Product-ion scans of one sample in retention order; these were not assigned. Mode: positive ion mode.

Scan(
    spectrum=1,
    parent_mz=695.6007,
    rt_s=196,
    peak_mz=[350.2996,351.3093,580.5369,635.4986,695.6008],
    intensity=[4,100,24,3,48]
)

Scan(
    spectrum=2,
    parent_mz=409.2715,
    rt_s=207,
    peak_mz=[71.0859,113.1325,114.1371,149.0231,150.0261,167.0326,168.0357,262.1466,279.1534,280.1633,349.2370,391.2867,392.2874,409.2709],
    intensity=[4,3,3,99,47,12,8,5,3,11,12,4,100,39]
)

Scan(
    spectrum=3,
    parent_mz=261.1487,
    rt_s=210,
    peak_mz=[88.1101,98.9758,99.9757,99.9882,139.9997,159.0104,159.0312,159.9991,160.0335,176.0650,184.1027,201.0618,242.9477],
    intensity=[16,100,19,19,9,5,9,28,26,10,10,82,6]
)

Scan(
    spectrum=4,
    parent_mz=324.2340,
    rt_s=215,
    peak_mz=[69.0738,83.0868,84.0841,86.1036,97.0671,109.0991,112.0770,115.0750,117.0981,123.1185,125.0626,137.0980,146.0626,149.0217,179.1767,180.9657,186.0933,205.0837,223.1244,242.2406,279.0966,279.1607,282.1873,289.1606,289.2100,307.1594,307.2297,324.2299],
    intensity=[2,1,1,1,1,1,9,1,1,3,1,1,6,20,1,1,1,6,1,1,1,12,1,6,2,2,1,100]
)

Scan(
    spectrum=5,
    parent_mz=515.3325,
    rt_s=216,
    peak_mz=[100.1120,125.1044,154.0081,231.0939,237.0869,237.1092,237.1352,301.1428,318.3292,335.3273,336.3262,336.3494,354.3481,389.2992,413.2726,414.2474,414.2769,452.8142,453.3328,453.9334,455.3011,455.3185,471.3415,480.3737,480.3960,498.2964,498.3416,515.3320],
    intensity=[1,4,1,2,1,1,1,5,2,1,1,1,1,1,6,1,5,1,12,1,1,2,30,3,1,1,3,100]
)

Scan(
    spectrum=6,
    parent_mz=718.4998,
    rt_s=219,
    peak_mz=[184.0726,557.1608,616.1742,617.1792,718.5006],
    intensity=[7,4,100,8,60]
)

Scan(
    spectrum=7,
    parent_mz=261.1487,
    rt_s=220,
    peak_mz=[98.9762,99.9769,140.0004,140.9992,158.9944,159.9648,159.9987,200.0370,200.9603,201.0684,226.1538,244.1127],
    intensity=[100,22,4,4,32,8,28,9,9,18,10,15]
)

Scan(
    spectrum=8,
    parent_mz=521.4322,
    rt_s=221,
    peak_mz=[59.0624,104.1075,130.1590,184.0750,185.0710,391.2845,413.2664,444.1684,447.3389,463.3761,486.3042,503.3251,503.3441,503.3627,504.2946,504.3182,504.3337,504.3639,521.4286],
    intensity=[13,2,1,9,1,2,2,2,2,4,1,6,1,1,3,2,2,1,100]
)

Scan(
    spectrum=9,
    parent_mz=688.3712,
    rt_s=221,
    peak_mz=[105.0687,129.0536,149.0247,150.0276,167.0332,245.0997,269.1219,279.1597,280.1612,281.1654,285.1676,391.2813,392.2850,393.2859,395.2060,403.2080,411.1979,413.2092,431.2284,483.1908,483.3687,511.2422,533.3030,549.2651,551.2849,653.4529,671.3397,688.3666],
    intensity=[5,2,9,2,3,3,2,7,4,2,6,19,14,12,2,4,3,2,26,3,2,6,2,10,38,2,55,100]
)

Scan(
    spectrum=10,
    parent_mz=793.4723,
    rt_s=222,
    peak_mz=[149.0943,163.1121,184.0736,195.0999,217.1566,219.1738,304.0914,306.1063,322.1053,400.1559,428.1391,468.2029,484.2102,484.2280,524.2748,540.2662,540.2876,590.2562,618.3173,630.3275,646.3159,686.3704,702.3773,742.4445,759.4603,775.4418,775.4748,793.4747],
    intensity=[3,8,4,4,4,75,12,4,15,2,5,6,8,2,26,4,3,4,3,3,8,4,2,6,20,2,3,100]
)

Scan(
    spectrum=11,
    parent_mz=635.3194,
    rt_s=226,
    peak_mz=[163.1120,215.1402,219.1733,223.0519,241.1915,271.2077,279.1162,305.0363,335.1753,361.0880,361.1061,411.0739,467.1400,523.2005,575.3295,579.2630,618.1758,635.3243],
    intensity=[1,1,3,1,1,1,1,1,1,1,1,1,6,14,1,18,1,100]
)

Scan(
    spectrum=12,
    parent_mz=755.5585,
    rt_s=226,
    peak_mz=[126.0221,337.2523,355.2636,462.2661,480.2778,498.2889,720.5253,738.5327,755.5591],
    intensity=[4,6,6,29,100,55,2,44,52]
)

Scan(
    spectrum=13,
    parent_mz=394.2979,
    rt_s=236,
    peak_mz=[57.0704,59.0638,71.0875,72.0882,113.1299,114.1336,116.1406,123.0306,149.0223,150.0266,151.0290,152.0310,167.0307,168.0320,168.0443,169.0406,170.0439,195.1244,262.1416,264.1481,279.1544,280.1528,281.1688,282.1709,291.1889,359.2218,377.3503,394.2964],
    intensity=[1,4,1,1,1,1,2,1,20,25,28,10,2,1,1,6,2,2,1,2,1,2,3,1,1,1,2,100]
)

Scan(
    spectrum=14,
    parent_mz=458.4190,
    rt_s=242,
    peak_mz=[88.1126,123.1134,139.1500,153.0172,159.0616,165.0895,213.1549,315.1826,315.3033,316.3133,317.3110,333.3136,334.3202,335.3203,345.3031,351.3311,352.3355,353.3297,362.3103,363.3033,363.3257,381.3098,381.3358,397.3757,423.3135,423.3416,441.3480,458.4233],
    intensity=[48,5,3,2,5,3,2,3,7,4,15,3,3,26,2,8,6,34,4,3,5,9,3,4,2,7,100,35]
)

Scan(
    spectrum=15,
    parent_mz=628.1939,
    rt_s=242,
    peak_mz=[147.0663,149.0436,171.0791,223.0629,241.0764,265.1311,266.9974,281.0511,297.0751,341.0050,341.0231,355.0683,369.9411,371.1006,383.2527,429.0910,445.1186,517.2490,593.1552,593.1847,593.4731,611.1793,611.2858,611.3116,611.4121,628.1910],
    intensity=[2,3,3,22,2,2,17,16,4,3,11,77,2,100,3,16,28,3,8,3,2,5,11,7,3,96]
)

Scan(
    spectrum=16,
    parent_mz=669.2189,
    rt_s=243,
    peak_mz=[59.0621,163.1159,184.0682,219.1743,279.0858,279.0994,279.1630,413.2653,423.2485,540.3117,587.3550,596.3545,596.3828,606.8385,609.1598,609.2051,616.1782,633.1542],
    intensity=[9,2,3,100,3,4,5,4,2,2,2,14,28,4,4,3,10,2]
)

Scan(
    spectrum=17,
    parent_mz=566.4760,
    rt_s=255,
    peak_mz=[88.1128,149.0233,149.1328,161.1315,175.1259,215.1840,219.1703,243.2126,369.3515,479.3687,479.3901,507.2534,531.4143,549.4741,549.5074,564.6871,566.4739],
    intensity=[27,1,1,1,1,1,1,1,55,2,3,2,2,2,2,3,100]
)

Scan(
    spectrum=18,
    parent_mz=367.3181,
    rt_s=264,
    peak_mz=[88.1130,89.0834,89.1159,280.0945,322.3081,367.3198],
    intensity=[100,2,36,3,7,54]
)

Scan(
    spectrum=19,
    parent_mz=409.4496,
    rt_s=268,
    peak_mz=[57.0725,71.0873,113.1329,149.0229,150.0264,167.0338,168.0368,241.2640,262.1517,279.1588,280.1634,391.2813,392.2858,409.4512],
    intensity=[1,1,1,37,18,6,3,1,1,2,5,1,43,100]
)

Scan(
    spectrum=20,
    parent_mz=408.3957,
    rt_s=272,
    peak_mz=[71.0869,113.1323,149.0230,167.0332,261.1476,279.1580,391.2837],
    intensity=[3,3,100,16,3,10,54]
)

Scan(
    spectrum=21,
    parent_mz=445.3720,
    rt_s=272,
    peak_mz=[137.0610,139.0761,151.0752,165.0916,167.0703,175.1500,177.0887,181.0854,185.1200,191.1067,193.0854,203.1073,213.1198,217.1176,219.1352,221.1131,231.1379,297.0044,301.1407,307.2928,312.2975,341.0106,410.3749,417.3659,427.2464,427.3554,428.3676,445.3693],
    intensity=[1,1,1,3,13,1,2,1,1,2,1,3,1,1,1,2,1,1,2,2,3,1,1,2,3,20,2,100]
)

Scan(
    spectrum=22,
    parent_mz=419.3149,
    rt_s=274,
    peak_mz=[57.0738,59.0624,71.0861,85.1032,89.1175,127.1433,133.0115,149.0221,153.0506,167.0344,262.0441,275.1423,275.1642,293.1777,360.3359,401.3672,419.3102],
    intensity=[6,2,11,3,1,8,1,42,2,5,1,1,12,13,18,2,100]
)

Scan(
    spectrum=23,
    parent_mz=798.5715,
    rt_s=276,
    peak_mz=[149.0232,167.0340,184.0729,261.1471,279.1577,391.2836,408.3083,780.5522,798.5598],
    intensity=[11,5,10,3,6,76,3,33,100]
)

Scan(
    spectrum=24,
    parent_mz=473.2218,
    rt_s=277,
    peak_mz=[147.0201,147.1171,165.0309,210.9917,229.0015,305.0341,361.0961,417.1581,473.2207],
    intensity=[13,4,6,4,5,6,14,100,49]
)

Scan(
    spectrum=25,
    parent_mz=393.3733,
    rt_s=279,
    peak_mz=[57.0746,58.0769,67.0569,71.0877,72.0901,109.1020,113.1326,121.0261,122.0326,149.0230,150.0256,151.0273,167.0342,168.0372,169.0391,262.1537,263.1614,280.1615,281.1682,393.3711],
    intensity=[4,2,3,6,2,17,3,2,2,99,100,59,14,14,11,3,3,12,12,30]
)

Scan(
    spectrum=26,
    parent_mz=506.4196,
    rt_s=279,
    peak_mz=[88.1128,116.1447,147.0202,150.0205,227.1982,279.1082,321.0276,335.1852,343.1773,377.0917,418.3878,433.1556,446.3630,446.8015,487.7709,489.2161,489.3077,506.4167],
    intensity=[55,4,6,2,5,1,22,6,2,70,2,59,2,1,3,68,2,100]
)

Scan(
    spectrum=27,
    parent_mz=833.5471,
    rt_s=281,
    peak_mz=[184.0729,217.1573,219.1749,335.1742,346.1665,417.1576,486.2118,524.2807,592.2637,648.3224,686.3906,704.3871,760.4517,770.5027,798.4957,816.4926,816.5289,833.5377],
    intensity=[2,1,7,1,1,57,1,3,8,4,2,5,2,1,2,1,1,100]
)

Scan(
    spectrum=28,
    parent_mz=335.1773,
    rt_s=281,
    peak_mz=[57.0708,57.0794,131.0871,143.0819,145.0958,149.0224,159.0779,185.1007,193.0429,201.1683,205.0403,205.0888,213.1606,213.1772,215.1453,223.0515,227.0748,241.1528,243.1773,249.9053,252.1225,256.1871,256.9682,269.1870,271.2094,279.1117,283.1484,335.1765],
    intensity=[2,2,2,2,2,11,3,4,2,1,3,1,8,1,14,19,2,4,11,3,4,1,2,3,23,15,7,100]
)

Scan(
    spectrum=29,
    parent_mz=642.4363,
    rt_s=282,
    peak_mz=[119.0864,239.2374,385.2938,487.3462,505.3542,511.1971,512.1978,513.1935,568.2538,569.2574,624.3117,625.3213,625.4039,642.4355],
    intensity=[5,2,5,3,8,2,9,11,4,11,4,100,25,22]
)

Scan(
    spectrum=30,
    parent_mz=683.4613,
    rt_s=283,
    peak_mz=[280.1166,336.1801,337.1820,454.1205,455.1302,509.1875,510.1844,511.1904,566.2507,567.2520,621.2985,621.3259,622.3087,623.3157,643.2914,683.4680],
    intensity=[2,3,2,3,3,4,15,19,8,18,3,2,19,100,4,9]
)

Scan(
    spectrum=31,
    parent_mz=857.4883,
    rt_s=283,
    peak_mz=[184.0732,219.1696,237.1141,275.0873,318.0948,361.0999,579.2566,621.3182,622.3128,643.2920,643.3126,644.2908,797.4282,798.5180,799.5502,839.5469,839.5851,840.5073,857.4883],
    intensity=[9,5,4,8,3,8,8,2,2,13,5,4,90,3,3,6,3,2,100]
)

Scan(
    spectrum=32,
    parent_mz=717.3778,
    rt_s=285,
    peak_mz=[97.0767,124.9969,184.0733,510.1728,510.1999,616.1816,621.2936,621.3313,622.2719,622.3091,622.3369,639.3430,700.3295,717.3751],
    intensity=[31,1,31,1,2,8,2,4,1,9,1,2,4,100]
)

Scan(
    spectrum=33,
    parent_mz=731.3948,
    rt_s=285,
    peak_mz=[111.0570,111.0909,184.0682,621.2740,621.3124,713.4946,714.5117,731.3906],
    intensity=[3,58,2,3,5,5,2,100]
)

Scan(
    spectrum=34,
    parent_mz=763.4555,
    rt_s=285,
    peak_mz=[143.1174,143.1541,616.1721,621.3073,643.2940,703.3021,719.2986,721.3065,722.2524],
    intensity=[14,100,4,3,10,34,2,7,3]
)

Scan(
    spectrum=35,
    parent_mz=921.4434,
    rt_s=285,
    peak_mz=[301.1399,643.2900,921.4417],
    intensity=[17,100,69]
)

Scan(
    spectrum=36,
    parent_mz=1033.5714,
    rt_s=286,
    peak_mz=[413.2657,643.2892,1033.5669],
    intensity=[33,71,100]
)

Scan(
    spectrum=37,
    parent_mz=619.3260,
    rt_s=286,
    peak_mz=[271.2028,431.1567,560.1740,602.3368],
    intensity=[93,58,100,69]
)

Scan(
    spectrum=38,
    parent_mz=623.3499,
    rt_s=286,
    peak_mz=[215.1437,216.1482,223.0527,224.0559,225.0572,271.2068,272.2094,273.2105,279.1157,280.1180,281.1205,335.1760,336.1809,337.1838,398.0628,399.0646,434.1575,435.1632,453.1237,454.1261,455.1277,509.1837,510.1898,511.1918,566.2512,567.2550,621.3362],
    intensity=[3,3,13,11,4,6,10,7,11,13,7,9,14,12,4,3,4,4,5,19,24,9,43,100,21,82,3]
)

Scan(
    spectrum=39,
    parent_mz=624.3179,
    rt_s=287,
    peak_mz=[215.1420,216.1423,223.0516,224.0556,225.0597,271.2049,272.2080,273.2121,274.2172,279.1153,280.1194,281.1228,282.1228,335.1764,336.1785,337.1855,338.1874,399.0707,435.1602,454.1265,455.1316,456.1310,510.1919,511.1887,512.1895,567.2545,568.2562,624.3199],
    intensity=[1,1,2,2,1,1,1,1,1,1,2,2,1,1,2,2,1,1,1,1,4,4,2,14,20,4,16,100]
)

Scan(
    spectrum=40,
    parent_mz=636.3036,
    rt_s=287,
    peak_mz=[184.0645,509.1621,509.1922,601.4758,619.2628,619.2904,619.4583,619.4913,621.2681,621.3198],
    intensity=[11,18,13,19,15,71,24,46,7,100]
)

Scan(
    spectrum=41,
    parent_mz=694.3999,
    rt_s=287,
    peak_mz=[74.0987,407.2540,579.5352,621.3063,694.3986],
    intensity=[11,1,32,2,100]
)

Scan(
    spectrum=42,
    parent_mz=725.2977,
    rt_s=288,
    peak_mz=[622.3250,623.3154,624.3214,643.2932,684.2357,725.2920],
    intensity=[2,4,6,100,5,48]
)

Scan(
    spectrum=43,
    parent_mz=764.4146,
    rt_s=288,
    peak_mz=[102.0914,143.1544,144.1059,144.1578,306.2785,335.1801,509.1873,565.2521,579.5336,621.3099,663.3186,704.3047],
    intensity=[2,12,2,4,5,2,9,12,3,100,23,5]
)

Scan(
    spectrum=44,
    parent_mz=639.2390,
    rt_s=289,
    peak_mz=[215.1429,223.0515,224.0549,271.2057,272.2090,279.1145,280.1177,335.1776,336.1809,453.1222,454.1259,509.1844,510.1875,565.2476,566.2500,620.3331,621.3103,622.3123,623.9496],
    intensity=[2,4,3,4,5,6,5,7,9,7,9,15,21,10,30,2,9,100,3]
)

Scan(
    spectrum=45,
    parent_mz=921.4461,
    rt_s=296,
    peak_mz=[301.1408,643.2921,921.4440],
    intensity=[32,100,92]
)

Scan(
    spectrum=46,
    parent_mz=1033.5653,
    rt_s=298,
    peak_mz=[413.2648,643.2896,1033.5664],
    intensity=[57,43,100]
)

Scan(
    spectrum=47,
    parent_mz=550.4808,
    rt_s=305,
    peak_mz=[88.0738,88.1136,159.0610,318.0970,378.1111,381.1140,424.3436,437.1928,438.1952,490.2337,490.2547,490.2781,493.2656,494.2372,494.2551,494.2817,515.2471,533.2888,533.4355,550.4836],
    intensity=[2,36,1,3,2,1,1,3,11,4,2,2,2,2,6,4,1,2,1,100]
)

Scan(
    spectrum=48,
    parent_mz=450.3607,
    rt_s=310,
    peak_mz=[57.0723,59.0631,60.0676,60.0834,71.0876,85.1029,127.1453,141.1583,149.0223,167.0323,275.1625,289.1859,293.1830,297.2767,415.3615,433.1720,433.3304],
    intensity=[2,100,11,5,5,6,3,3,13,4,7,8,4,5,3,4,87]
)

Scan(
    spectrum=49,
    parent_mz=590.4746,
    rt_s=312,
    peak_mz=[88.1117,133.0806,177.1118,291.2346,312.3205,334.2409,348.2495,352.2514,366.2697,367.3332,427.2866,427.3114,447.2544,463.0410,463.0653,479.0785,520.0989,520.1328,549.1693,572.4716,573.2906,573.3853,573.4096,573.4233,581.8877,590.4771],
    intensity=[1,2,2,5,1,15,10,25,19,6,1,3,4,2,1,17,19,1,2,13,3,3,10,1,2,100]
)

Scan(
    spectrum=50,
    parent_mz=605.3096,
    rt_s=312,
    peak_mz=[173.0744,214.1572,225.0608,381.0533,437.1453,442.3399,493.1838,493.2085,518.4174,549.2206,549.2445,549.2598,564.3485,605.3150],
    intensity=[6,2,3,6,6,2,18,3,3,4,4,10,5,100]
)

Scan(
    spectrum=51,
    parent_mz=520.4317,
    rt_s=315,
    peak_mz=[59.0621,88.0747,88.1135,108.0436,129.1060,133.0930,147.1168,152.0344,184.0758,239.2372,281.0455,351.2924,352.9029,369.2985,369.3188,369.3454,443.2518,443.2621,447.2574,503.2964,503.3160,503.3768,520.4293],
    intensity=[3,2,57,4,3,4,2,4,19,16,3,35,2,10,5,16,5,9,5,6,32,31,100]
)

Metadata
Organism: Mus musculus
This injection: time: 16 weeks of age; treatment: high-fat diet; material: plasma; strain: C57BL/6
Title: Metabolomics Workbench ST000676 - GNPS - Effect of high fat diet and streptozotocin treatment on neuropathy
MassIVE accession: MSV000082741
